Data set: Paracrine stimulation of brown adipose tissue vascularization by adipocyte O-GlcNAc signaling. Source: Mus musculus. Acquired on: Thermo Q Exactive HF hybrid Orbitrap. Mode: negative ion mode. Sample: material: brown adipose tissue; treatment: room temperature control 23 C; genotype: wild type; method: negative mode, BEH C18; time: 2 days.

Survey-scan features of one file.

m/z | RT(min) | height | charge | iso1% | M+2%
105.0193 | 0.87 | 5.3e4 | - | - | -
274.1769 | 0.87 | 2.2e4 | - | - | -
197.9631 | 0.87 | 2.0e4 | - | - | -
341.0999 | 0.87 | 2.0e4 | - | - | -
129.9758 | 0.87 | 1.9e4 | - | - | -
306.1168 | 0.87 | 1.8e4 | - | - | -
297.1488 | 0.87 | 1.5e4 | - | - | -
260.0571 | 0.88 | 3.2e4 | - | - | -
151.0222 | 0.88 | 2.5e4 | - | - | -
151.0222 | 0.88 | 2.4e4 | - | - | -
319.0767 | 0.88 | 2.4e4 | - | - | -
340.1547 | 0.88 | 1.9e4 | - | - | -
279.0806 | 0.88 | 1.8e4 | - | - | -
173.1005 | 0.88 | 1.5e4 | - | - | -
325.0951 | 0.88 | 1.5e4 | - | - | -
239.0770 | 0.88 | 1.4e4 | - | - | -
174.9561 | 0.89 | 3.0e5 | - | - | -
117.0558 | 0.89 | 1.4e5 | 1 | 5 | -
122.0248 | 0.89 | 1.3e5 | - | - | -
328.1070 | 0.89 | 5.4e4 | - | - | -
239.1148 | 0.89 | 4.3e4 | - | - | -
233.0212 | 0.89 | 3.7e4 | - | - | -
112.0234 | 0.89 | 2.0e4 | - | - | -
392.1131 | 0.90 | 1.4e5 | 1 | 14 | -
333.0938 | 0.90 | 5.6e4 | - | - | -
108.0204 | 0.90 | 5.0e4 | - | - | -
189.0576 | 0.90 | 3.9e4 | - | - | -
142.9987 | 0.90 | 2.1e4 | - | - | -
361.1250 | 0.90 | 1.9e4 | - | - | -
215.0327 | 0.90 | 1.7e4 | - | - | -
357.0550 | 0.92 | 2.4e5 | 1 | 10 | -
150.0184 | 0.92 | 1.8e4 | - | - | -
265.0187 | 0.93 | 1.2e5 | 1 | 7 | -
173.0092 | 0.93 | 6.4e4 | 1 | 8 | -
200.9653 | 0.93 | 2.5e4 | - | - | -
110.9700 | 0.93 | 1.5e4 | - | - | -
398.1315 | 0.93 | 1.3e4 | - | - | -
174.9561 | 0.94 | 3.1e5 | - | - | -
201.1357 | 0.95 | 1.4e5 | 1 | 10 | -
133.0508 | 0.95 | 1.5e4 | - | - | -
136.0346 | 0.96 | 1.9e5 | - | - | -
152.0233 | 0.96 | 1.7e5 | - | - | -
151.0218 | 0.96 | 7.3e4 | - | - | -
244.1664 | 0.96 | 2.3e4 | - | - | -
203.0496 | 0.96 | 1.9e4 | - | - | -
327.1784 | 0.96 | 1.8e4 | - | - | -
332.0961 | 0.97 | 2.6e4 | - | - | -
443.2620 | 0.97 | 1.4e4 | - | - | -
141.0195 | 0.97 | 1.4e4 | - | - | -
346.0557 | 0.98 | 1.2e5 | 1 | 11 | -
278.1242 | 0.98 | 3.8e4 | - | - | -
253.1304 | 0.98 | 2.5e4 | - | - | -
188.0929 | 0.98 | 2.2e4 | - | - | -
125.0245 | 0.98 | 1.4e4 | - | - | -
270.0650 | 0.98 | 1.4e4 | - | - | -
288.0833 | 0.99 | 7.1e4 | - | - | -
151.0159 | 0.99 | 4.1e4 | - | - | -
173.0932 | 0.99 | 2.4e4 | - | - | -
181.0367 | 0.99 | 1.7e4 | - | - | -
190.0180 | 0.99 | 1.6e4 | - | - | -
214.0720 | 0.99 | 1.5e4 | - | - | -
424.1359 | 1.00 | 2.0e5 | 1 | 18 | -
423.0295 | 1.00 | 3.6e4 | - | - | -
171.0080 | 1.00 | 2.8e4 | - | - | -
119.0503 | 1.00 | 2.6e4 | - | - | -
181.0639 | 1.00 | 2.3e4 | - | - | -
109.0408 | 1.00 | 2.2e4 | - | - | -
333.1203 | 1.00 | 2.1e4 | - | - | -
354.0818 | 1.00 | 2.1e4 | - | - | -
190.0720 | 1.00 | 1.6e4 | - | - | -
218.1089 | 1.00 | 1.3e4 | - | - | -
301.1879 | 1.00 | 1.3e4 | - | - | -
92.0254 | 1.01 | 2.2e5 | 1 | 3 | -
136.0283 | 1.01 | 1.4e5 | 1 | 7 | -
370.1367 | 1.01 | 1.2e5 | 1 | 15 | -
309.0464 | 1.01 | 6.6e4 | - | - | -
163.0401 | 1.01 | 5.4e4 | - | - | -
379.1007 | 1.01 | 3.9e4 | - | - | -
406.0907 | 1.01 | 2.7e4 | - | - | -
93.0346 | 1.01 | 2.3e4 | - | - | -
154.0144 | 1.01 | 2.3e4 | - | - | -
399.0959 | 1.01 | 2.1e4 | - | - | -
383.1222 | 1.01 | 1.9e4 | - | - | -
220.0087 | 1.01 | 1.8e4 | - | - | -
251.9774 | 1.01 | 1.8e4 | - | - | -
219.0807 | 1.01 | 1.8e4 | - | - | -
338.0868 | 1.01 | 1.8e4 | - | - | -
195.0510 | 1.01 | 1.6e4 | - | - | -
406.0744 | 1.01 | 1.5e4 | - | - | -
192.9897 | 1.01 | 1.3e4 | - | - | -
265.0440 | 1.01 | 1.3e4 | - | - | -
126.0925 | 1.01 | 1.3e4 | - | - | -
210.0441 | 1.02 | 2.9e5 | 1 | 6 | -
395.0955 | 1.02 | 1.4e5 | - | - | -
122.0248 | 1.02 | 1.3e5 | - | - | -
341.0153 | 1.02 | 1.1e5 | 1 | 10 | 10
154.9986 | 1.02 | 1.1e5 | - | - | -
236.0036 | 1.02 | 1.1e5 | 1 | 6 | -
133.0143 | 1.02 | 9.8e4 | - | - | -
223.0757 | 1.02 | 9.5e4 | - | - | -
